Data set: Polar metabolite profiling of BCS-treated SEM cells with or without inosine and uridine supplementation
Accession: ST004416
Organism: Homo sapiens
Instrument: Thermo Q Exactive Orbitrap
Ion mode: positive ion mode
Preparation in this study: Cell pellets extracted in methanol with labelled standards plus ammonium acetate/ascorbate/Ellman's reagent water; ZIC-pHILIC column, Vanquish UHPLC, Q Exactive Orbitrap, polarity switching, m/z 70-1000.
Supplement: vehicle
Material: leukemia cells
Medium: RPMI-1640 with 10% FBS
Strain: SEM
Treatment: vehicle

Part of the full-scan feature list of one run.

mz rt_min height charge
658.509 1.34 6.2e4 -
165.018 1.34 6.1e4 -
194.154 1.34 5.2e4 -
415.211 1.34 5.1e4 -
245.138 1.34 4.9e4 -
445.335 1.34 4.7e4 -
254.121 1.34 4.4e4 -
328.295 1.36 9.6e4 -
416.264 1.36 5.6e4 -
213.168 1.36 4.8e4 -
312.326 1.36 4.7e4 -
186.222 1.36 4.3e4 -
527.435 1.36 4.2e4 -
100.076 1.38 7.4e4 -
115.075 1.38 6.4e4 -
125.096 1.38 5.9e4 -
319.284 1.38 5.5e4 -
169.122 1.38 5.0e4 -
170.081 1.38 4.9e4 -
98.984 1.38 4.8e4 -
124.112 1.38 4.4e4 -
151.112 1.38 4.3e4 -
239.164 1.38 4.2e4 -
85.076 1.40 4.0e5 -
432.280 1.40 2.1e5 -
647.401 1.40 8.6e4 -
380.336 1.40 8.3e4 -
235.169 1.40 6.1e4 -
257.222 1.40 5.8e4 -
747.608 1.40 5.6e4 -
182.118 1.40 4.3e4 -
343.295 1.42 8.9e4 -
173.137 1.42 5.7e4 -
154.086 1.42 5.0e4 -
600.467 1.42 4.2e4 -
243.206 1.44 5.4e4 -
171.102 1.44 5.0e4 -
388.253 1.46 2.5e5 -
344.227 1.46 2.2e5 -
254.084 1.46 1.1e5 -
167.107 1.46 7.3e4 -
139.112 1.46 6.8e4 -
294.206 1.46 6.1e4 -
172.097 1.46 5.5e4 -
367.268 1.46 4.4e4 -
133.086 1.48 5.6e4 -
165.127 1.48 4.6e4 -
322.910 1.48 4.2e4 -
300.201 1.50 1.8e5 -
283.175 1.50 1.3e5 -
113.071 1.50 7.3e4 -
186.113 1.50 6.0e4 -
298.127 1.50 5.6e4 -
377.325 1.50 5.3e4 -
114.055 1.50 5.0e4 -
144.138 1.50 4.9e4 -
374.362 1.50 4.2e4 -
188.092 1.50 4.1e4 -
195.123 1.52 5.4e5 -
256.175 1.52 1.2e5 -
312.253 1.52 4.8e4 -
225.148 1.52 4.6e4 -
280.100 1.54 1.0e5 -
188.128 1.54 8.0e4 -
796.540 1.54 5.9e4 -
227.175 1.54 5.8e4 -
152.034 1.54 4.9e4 -
212.201 1.54 4.9e4 -
239.149 1.56 5.7e5 1
135.102 1.56 9.9e4 -
158.118 1.56 7.7e4 -
224.164 1.56 4.7e4 -
343.154 1.56 4.3e4 -
551.171 1.56 4.2e4 -
173.201 1.58 6.1e4 -
274.164 1.58 5.1e4 -
273.253 1.58 4.9e4 -
284.082 1.58 4.7e4 -
647.530 1.58 4.2e4 -
137.082 1.60 8.7e4 -
139.075 1.60 7.3e4 -
260.185 1.60 6.8e4 -
125.082 1.60 6.6e4 -
152.071 1.60 6.2e4 -
270.115 1.60 6.0e4 -
354.248 1.60 5.9e4 -
172.116 1.60 5.6e4 -
154.097 1.60 4.6e4 -
709.515 1.62 5.5e4 -
658.507 1.62 4.7e4 -
564.359 1.62 4.4e4 -
222.112 1.62 4.4e4 -
294.227 1.64 7.1e4 -
343.187 1.64 6.8e4 -
196.126 1.64 6.5e4 -
90.091 1.64 6.1e4 -
223.096 1.64 6.0e4 -
154.050 1.64 5.7e4 -
844.434 1.64 5.6e4 -
328.175 1.64 5.6e4 -
151.112 1.64 5.4e4 -
355.224 1.64 4.5e4 -
187.097 1.64 4.3e4 -
85.076 1.66 4.8e5 -
163.133 1.66 1.1e5 -
122.071 1.66 7.6e4 -
293.195 1.66 6.1e4 -
110.071 1.66 5.9e4 -
647.559 1.66 4.1e4 -
619.525 1.68 7.6e4 -
428.384 1.68 5.7e4 -
312.325 1.68 4.9e4 -
98.071 1.70 1.8e5 -
142.086 1.70 8.8e4 -
647.401 1.70 8.5e4 -
445.177 1.70 7.2e4 -
81.045 1.72 9.2e4 -
244.154 1.72 7.4e4 -
150.112 1.72 6.7e4 -
112.039 1.72 5.2e4 -
656.582 1.72 5.0e4 -
299.258 1.74 8.9e4 -
131.162 1.76 1.4e5 -
884.543 1.78 2.2e5 -
909.544 1.78 1.4e5 -
385.273 1.82 3.3e5 -
839.079 1.84 7.8e5 -
810.550 1.84 6.5e5 2
634.763 1.84 4.3e5 -
605.414 1.84 3.7e5 -
658.450 1.84 3.3e5 -
700.482 1.84 3.3e5 -
885.546 1.84 3.3e5 -
633.077 1.86 6.3e5 -
846.575 1.86 6.1e5 -
912.617 1.86 6.0e5 2
767.023 1.86 5.9e5 -
896.620 1.86 5.5e5 2
860.591 1.86 4.6e5 -
691.312 1.86 4.3e5 -
676.301 1.86 4.2e5 -
643.773 1.86 3.3e5 -
833.064 1.87 7.7e5 -
647.084 1.87 7.7e5 -
802.551 1.87 7.5e5 2
553.701 1.87 7.2e5 -
789.036 1.87 6.7e5 -
744.509 1.87 5.6e5 -
902.570 1.87 5.4e5 1
760.509 1.87 4.9e5 -
661.760 1.87 4.4e5 3
649.105 1.87 3.9e5 -
736.511 1.87 3.8e5 -
776.551 1.87 3.1e5 -
816.567 1.89 7.7e5 -
534.858 1.89 7.5e5 -
831.035 1.89 7.0e5 -
890.605 1.89 6.5e5 2
568.710 1.89 6.0e5 -
515.007 1.89 6.0e5 -
883.106 1.89 5.9e5 -
598.062 1.89 5.3e5 -
792.024 1.89 5.3e5 -
612.402 1.89 5.3e5 -
673.457 1.89 4.9e5 -
849.561 1.89 4.8e5 -
647.753 1.89 4.7e5 -
627.075 1.89 4.7e5 -
806.040 1.89 4.5e5 -
838.554 1.91 8.1e5 1
815.515 1.91 8.1e5 -
583.051 1.91 6.7e5 3
847.077 1.91 6.7e5 -
578.382 1.91 6.6e5 -
840.570 1.91 6.5e5 -
629.548 1.91 6.1e5 -
783.524 1.91 6.0e5 -
898.600 1.91 5.4e5 2
725.482 1.91 5.3e5 -
861.093 1.91 5.1e5 -
577.518 1.91 5.1e5 -
858.601 1.91 4.8e5 -
759.025 1.91 4.2e5 -
645.428 1.93 8.2e5 -
868.590 1.93 7.3e5 2
823.511 1.93 7.2e5 2
769.509 1.93 5.8e5 2
827.550 1.93 5.8e5 -
907.605 1.93 5.4e5 -
690.539 1.93 5.0e5 -
639.410 1.95 7.5e5 -
781.555 1.95 7.4e5 -
426.306 1.95 6.6e5 -
813.541 1.95 6.6e5 -
597.727 1.95 6.5e5 -
747.498 1.95 5.3e5 2
740.522 1.95 5.1e5 -
540.680 1.95 4.8e5 -
838.028 1.95 4.7e5 -
601.403 1.95 4.7e5 -
